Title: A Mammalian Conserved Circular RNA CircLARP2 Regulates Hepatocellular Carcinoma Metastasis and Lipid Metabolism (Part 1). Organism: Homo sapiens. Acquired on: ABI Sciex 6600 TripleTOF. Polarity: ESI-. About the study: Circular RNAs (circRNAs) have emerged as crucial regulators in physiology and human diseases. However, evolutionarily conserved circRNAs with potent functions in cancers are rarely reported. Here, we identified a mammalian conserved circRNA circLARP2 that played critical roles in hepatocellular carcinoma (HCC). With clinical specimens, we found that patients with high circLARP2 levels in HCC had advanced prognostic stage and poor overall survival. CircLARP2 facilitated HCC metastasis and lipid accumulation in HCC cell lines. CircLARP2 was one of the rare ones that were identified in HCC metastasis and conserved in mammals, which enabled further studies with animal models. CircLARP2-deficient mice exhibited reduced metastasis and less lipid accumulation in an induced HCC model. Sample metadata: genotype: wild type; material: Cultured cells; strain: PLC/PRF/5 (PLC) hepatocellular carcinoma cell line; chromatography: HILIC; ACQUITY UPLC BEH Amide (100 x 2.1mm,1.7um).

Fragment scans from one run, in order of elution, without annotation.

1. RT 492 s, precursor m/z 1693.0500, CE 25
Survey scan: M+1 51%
strong (>30%): 857.5178 858.5292 833.5245 834.5266 241.0130 301.9535 255.2349
medium (5-30%): 281.2511 1190.7487 987.3104 1208.8462 303.2321 78.9582 244.4106 400.4780 240.6789 239.8528 304.2358 81.7045

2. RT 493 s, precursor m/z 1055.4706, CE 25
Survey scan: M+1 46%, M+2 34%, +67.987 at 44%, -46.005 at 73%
strong (>30%): 417.0126 324.9656 392.9536 655.2495 350.0358 585.3704
medium (5-30%): 355.3780

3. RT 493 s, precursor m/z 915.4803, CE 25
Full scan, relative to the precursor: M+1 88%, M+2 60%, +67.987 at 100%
strong (>30%): 857.5184
medium (5-30%): 301.9448 241.0129 553.2752 303.2342 668.7182 464.4530 255.2334 311.8442 213.9322 301.2809 132.8903 651.5388 235.7840

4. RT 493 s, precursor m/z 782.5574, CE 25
strong (>30%): 255.2337 722.5342
medium (5-30%): 253.2183 695.4646 391.2246 281.2480 152.9959 764.7121 582.8920 484.2974 419.7379 767.5842 158.8371

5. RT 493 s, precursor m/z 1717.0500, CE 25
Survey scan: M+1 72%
strong (>30%): 857.5223 858.5225 303.2339 883.5362 255.2338 241.0123
medium (5-30%): 197.1685 186.6346 167.5004 309.0744 535.2266 116.4318 109.7364

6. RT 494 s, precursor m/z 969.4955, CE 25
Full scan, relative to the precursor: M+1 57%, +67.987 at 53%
strong (>30%): 833.5266
medium (5-30%): 884.5355 241.0109 652.6426 379.8065 219.7976

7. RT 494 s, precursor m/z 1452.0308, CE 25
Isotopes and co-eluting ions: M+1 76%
strong (>30%): 253.2181 688.4974 227.2024
medium (5-30%): 301.9486 298.8075 134.9595

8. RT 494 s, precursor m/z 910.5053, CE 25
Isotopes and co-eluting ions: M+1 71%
strong (>30%): 112.9849
medium (5-30%): 180.9735
weak (<5%): 308.1525 238.2575 160.9569

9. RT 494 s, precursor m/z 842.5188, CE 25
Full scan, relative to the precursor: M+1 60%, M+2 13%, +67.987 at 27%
strong (>30%): 112.9849
weak (<5%): 253.2186

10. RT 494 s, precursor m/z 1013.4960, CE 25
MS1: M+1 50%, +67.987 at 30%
strong (>30%): 417.0129
medium (5-30%): 399.0043 681.2595 236.9493 371.0086 703.2441 635.2574 301.9469 254.9584 657.2295 397.4455 455.2444 271.7482

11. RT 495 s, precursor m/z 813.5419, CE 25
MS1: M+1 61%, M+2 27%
strong (>30%): 112.9849
medium (5-30%): 685.5339 400.1367
weak (<5%): 121.0775

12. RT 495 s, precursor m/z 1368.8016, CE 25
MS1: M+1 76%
strong (>30%): 290.0892 301.9533 87.0079 855.0270
medium (5-30%): 530.7765 325.0292 364.1478 306.9253 111.9522
